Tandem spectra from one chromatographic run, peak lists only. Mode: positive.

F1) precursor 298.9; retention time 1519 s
108.7	838
129.8	329
197.8	377
200.4	709
213.8	447
214.8	385
259.9	477
272.1	606
280.0	999
298.9	571

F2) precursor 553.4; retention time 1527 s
228.9	187
244.0	278
282.6	435
325.9	999
327.2	233
360.8	299
400.4	875
452.6	337
474.9	489
546.6	842

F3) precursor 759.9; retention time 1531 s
298.5	927
299.5	432
312.6	300
358.3	178
428.7	297
429.8	235
430.9	182
502.7	417
503.7	999
504.8	369

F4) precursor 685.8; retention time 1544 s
358.4	139
359.5	221
360.5	176
372.6	157
428.8	696
429.7	999
430.7	595
460.7	146
667.4	108
685.8	111

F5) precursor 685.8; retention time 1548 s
354.7	182
355.8	82
358.4	182
359.5	182
360.6	87
428.8	926
429.8	999
430.8	587
460.3	105
461.3	112

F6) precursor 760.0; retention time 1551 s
298.4	999
299.6	637
300.6	295
312.6	206
358.4	272
428.8	262
429.7	447
502.8	437
503.7	647
504.7	617

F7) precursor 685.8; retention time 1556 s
355.7	89
358.3	160
360.4	66
372.6	74
428.8	642
429.8	999
430.8	361
445.4	67
667.5	116
685.8	60

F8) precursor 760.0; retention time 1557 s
298.5	999
299.6	529
300.6	184
312.4	179
428.7	181
429.8	487
430.8	206
502.7	802
503.7	638
504.7	578

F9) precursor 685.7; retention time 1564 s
354.9	74
355.9	69
358.3	152
359.5	95
428.8	408
429.8	999
430.7	177
445.3	48
461.4	132
667.3	76

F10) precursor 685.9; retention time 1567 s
354.8	122
355.9	142
358.4	206
359.5	145
360.4	118
428.8	760
429.8	999
430.8	664
460.6	124
685.9	169

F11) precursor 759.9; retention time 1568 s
266.7	234
298.4	999
299.4	302
300.4	235
428.7	493
429.7	457
430.8	361
502.7	536
503.7	797
504.7	447

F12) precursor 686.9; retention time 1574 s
358.3	109
359.5	111
360.4	145
428.8	369
429.9	431
430.8	999
431.8	519
461.4	108
685.2	120
686.8	99

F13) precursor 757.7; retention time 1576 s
280.8	144
282.4	196
298.4	999
312.5	199
343.7	130
358.4	268
414.8	113
428.8	440
460.4	114
502.8	718

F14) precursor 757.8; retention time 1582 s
266.7	145
282.5	80
297.2	95
298.4	999
312.5	213
358.3	369
414.8	151
428.8	405
502.7	813
533.6	79

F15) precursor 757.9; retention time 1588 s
282.6	162
297.0	81
298.4	999
312.6	235
354.7	80
358.4	316
414.8	110
428.7	358
446.4	61
502.7	722

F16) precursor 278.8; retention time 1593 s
148.8	303
152.0	29
166.5	462
174.6	49
203.7	50
204.5	999
218.9	27
250.7	52
261.2	133
278.7	113

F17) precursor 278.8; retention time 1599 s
147.3	32
148.8	414
166.7	202
198.1	44
202.0	73
203.3	82
204.5	999
222.5	34
260.6	145
278.9	303

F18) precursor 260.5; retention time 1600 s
135.7	72
156.6	49
182.8	126
196.7	62
200.6	37
224.7	111
228.7	75
232.9	38
242.6	999
260.9	927

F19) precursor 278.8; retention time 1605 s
148.8	381
162.6	49
166.7	316
203.1	21
204.5	999
209.3	31
222.4	21
242.9	108
260.9	160
278.8	56

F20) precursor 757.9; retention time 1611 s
280.8	164
282.6	73
296.4	70
298.4	999
312.6	121
354.6	74
358.4	186
414.7	111
428.7	417
502.7	709

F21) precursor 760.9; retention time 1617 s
298.7	335
299.6	210
300.6	390
312.7	211
428.8	276
430.8	234
502.7	320
503.7	430
504.7	999
505.7	238

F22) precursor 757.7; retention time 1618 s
280.8	308
282.4	160
296.9	97
297.8	111
298.5	999
312.4	201
358.4	503
414.9	129
428.7	766
502.7	757

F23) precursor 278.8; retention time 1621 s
148.8	235
163.0	82
166.5	273
180.5	67
203.3	62
204.5	999
232.7	42
260.6	44
278.8	80

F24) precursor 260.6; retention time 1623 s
98.8	79
182.5	84
199.8	85
224.9	159
232.7	80
241.9	115
242.6	397
244.1	116
260.2	837
260.9	999

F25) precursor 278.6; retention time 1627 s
133.6	38
148.9	246
162.7	45
166.6	281
200.6	59
204.4	999
232.9	37
242.8	36
250.8	32
260.9	175

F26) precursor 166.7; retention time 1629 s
74.7	28
106.6	82
119.7	28
121.2	44
134.4	28
147.9	71
148.7	298
152.4	91
164.9	28
166.8	999

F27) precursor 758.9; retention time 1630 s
281.0	146
296.9	120
298.5	877
299.5	163
312.6	135
354.8	154
358.3	177
428.8	551
502.7	999
503.7	280

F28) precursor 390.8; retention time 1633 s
112.6	28
148.9	999
162.8	33
166.7	522
180.6	47
259.7	51
260.5	237
277.7	21
278.6	819

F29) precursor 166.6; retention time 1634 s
96.8	75
106.1	47
110.7	34
119.5	44
121.2	71
133.6	62
138.8	59
148.7	187
152.7	26
166.8	999

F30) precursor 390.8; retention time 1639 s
112.6	47
148.9	999
162.9	61
166.6	505
180.7	90
259.8	110
260.5	181
278.1	86
278.7	747

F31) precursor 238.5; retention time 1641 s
116.5	149
122.8	122
162.8	999
178.6	99
186.2	85
206.1	365
210.9	140
219.7	253
220.8	728
238.9	783

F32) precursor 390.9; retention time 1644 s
112.5	48
148.9	999
162.9	53
166.6	586
180.7	36
258.2	31
260.3	255
278.6	793

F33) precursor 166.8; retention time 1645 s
119.7	448
120.8	133
134.6	88
136.6	93
138.7	219
147.8	117
148.5	661
162.9	21
165.1	182
166.7	999

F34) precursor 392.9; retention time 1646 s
148.9	733
149.8	431
166.7	309
167.7	107
259.9	78
260.5	363
261.4	387
278.7	635
279.7	999
280.6	90

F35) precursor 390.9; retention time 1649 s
112.6	32
148.9	999
162.8	20
166.6	467
180.6	48
260.4	241
277.9	73
278.7	902
390.7	22

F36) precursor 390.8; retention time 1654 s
112.6	21
148.8	999
162.8	28
166.6	537
180.6	82
259.6	43
260.4	166
277.9	24
278.7	862

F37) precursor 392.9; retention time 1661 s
148.8	807
149.9	480
150.8	85
166.6	395
167.6	143
260.5	361
261.5	509
278.6	418
279.7	999
280.7	177

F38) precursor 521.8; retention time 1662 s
212.9	104
268.2	141
297.3	70
299.6	112
301.3	212
348.6	450
395.7	304
409.6	999
486.4	110
522.1	445

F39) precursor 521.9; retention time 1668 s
248.9	188
312.1	124
390.6	211
395.4	398
396.6	110
409.6	999
489.9	111
495.5	221
504.8	120
521.9	375

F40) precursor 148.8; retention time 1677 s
45.3	23
72.7	55
85.5	35
92.5	29
115.2	20
116.6	103
120.9	43
132.6	30
134.2	98
148.8	999

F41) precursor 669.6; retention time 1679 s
412.8	239
574.9	999

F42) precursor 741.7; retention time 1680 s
468.0	69
547.9	249
564.4	53
583.1	481
612.8	47
657.6	103
721.3	44
724.1	188
741.4	999

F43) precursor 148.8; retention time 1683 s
85.7	22
92.9	25
116.4	200
120.6	16
130.4	97
134.5	67
148.9	999

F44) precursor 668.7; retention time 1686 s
342.6	168
382.3	186
609.5	243
654.9	999
664.7	233
669.0	827

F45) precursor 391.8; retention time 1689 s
112.6	63
148.9	686
166.7	299
180.6	22
258.9	23
259.9	202
260.5	306
277.8	33
278.6	999

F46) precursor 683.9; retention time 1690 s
284.7	26
298.5	35
354.8	111
358.4	205
372.5	99
386.4	44
428.7	999
444.8	39
460.2	40
683.8	122

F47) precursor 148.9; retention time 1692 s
72.2	11
104.7	61
107.9	27
115.4	11
116.5	91
120.7	74
130.5	89
132.6	12
134.5	114
148.8	999

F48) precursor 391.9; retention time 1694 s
112.6	43
148.8	723
166.7	267
180.7	36
258.9	32
260.0	243
260.6	323
277.8	38
278.6	999
279.6	30

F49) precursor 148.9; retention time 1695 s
56.6	22
101.9	14
116.6	12
121.8	36
134.5	10
148.8	999

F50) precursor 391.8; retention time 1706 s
112.5	63
148.9	757
162.9	23
166.7	393
180.6	23
259.3	53
260.4	551
277.6	21
278.6	999

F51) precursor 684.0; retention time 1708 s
224.7	27
354.7	181
358.4	182
372.5	31
428.0	21
428.8	999
444.8	36
458.7	22
460.3	68
683.8	162

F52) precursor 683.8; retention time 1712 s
284.4	94
298.6	49
340.7	71
354.9	258
358.4	336
370.8	90
372.6	51
390.0	129
428.7	999
683.8	86

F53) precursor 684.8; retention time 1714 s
354.8	130
357.8	45
358.5	166
359.5	138
428.8	999
429.8	263
444.6	41
459.9	56
460.9	47
666.6	44

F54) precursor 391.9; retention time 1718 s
112.5	70
148.9	647
166.7	361
259.2	53
260.3	542
277.9	29
278.6	999
279.7	30

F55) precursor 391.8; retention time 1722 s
112.5	53
148.9	644
162.8	27
166.7	277
258.5	26
259.5	86
260.4	505
278.6	999

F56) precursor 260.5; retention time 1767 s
108.5	58
159.7	56
196.6	54
213.8	47
216.7	54
218.8	74
227.9	43
232.9	86
242.6	367
260.8	999

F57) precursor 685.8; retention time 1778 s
354.7	110
355.9	113
358.6	116
359.5	116
360.5	100
428.8	636
429.8	999
430.7	537
445.6	60
667.5	73

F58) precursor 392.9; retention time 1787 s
149.0	792
149.9	295
150.8	52
166.6	308
167.7	177
260.3	261
261.3	518
278.7	401
279.7	999
280.6	101

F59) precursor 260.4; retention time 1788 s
83.8	55
135.7	37
155.7	31
181.0	65
196.5	34
200.8	41
214.8	150
224.6	175
241.5	194
242.7	999

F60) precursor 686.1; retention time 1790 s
354.8	147
355.8	65
356.9	90
358.7	293
359.6	92
360.5	121
428.7	716
429.8	999
430.8	874
685.9	148

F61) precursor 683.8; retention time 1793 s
224.5	60
238.5	42
284.6	117
298.7	51
354.8	111
357.6	249
358.6	249
428.7	999
666.6	77
683.6	114

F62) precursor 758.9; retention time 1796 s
280.9	126
282.6	84
298.5	999
299.5	209
354.7	76
358.3	114
428.7	594
429.7	91
502.7	809
503.8	296

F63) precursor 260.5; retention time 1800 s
136.0	96
147.0	161
160.8	75
182.6	122
210.5	62
224.7	106
225.7	143
232.7	335
241.7	186
242.7	999

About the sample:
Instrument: LCQ Advantage
Study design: Pseudomonas aeruginosa PA14 was grown with or without the bile acid taurolithocholic acid (TLCA) to see how it alters specialized metabolism. Extracts were separated into fractions A-G and analysed by tandem MS, with media-only and media plus TLCA controls.
Run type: medium control
Treatment: taurolithocholic acid (TLCA)
Title: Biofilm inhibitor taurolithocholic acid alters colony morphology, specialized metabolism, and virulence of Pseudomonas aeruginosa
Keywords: Bile acids, biofilms, taurolithocholic acid
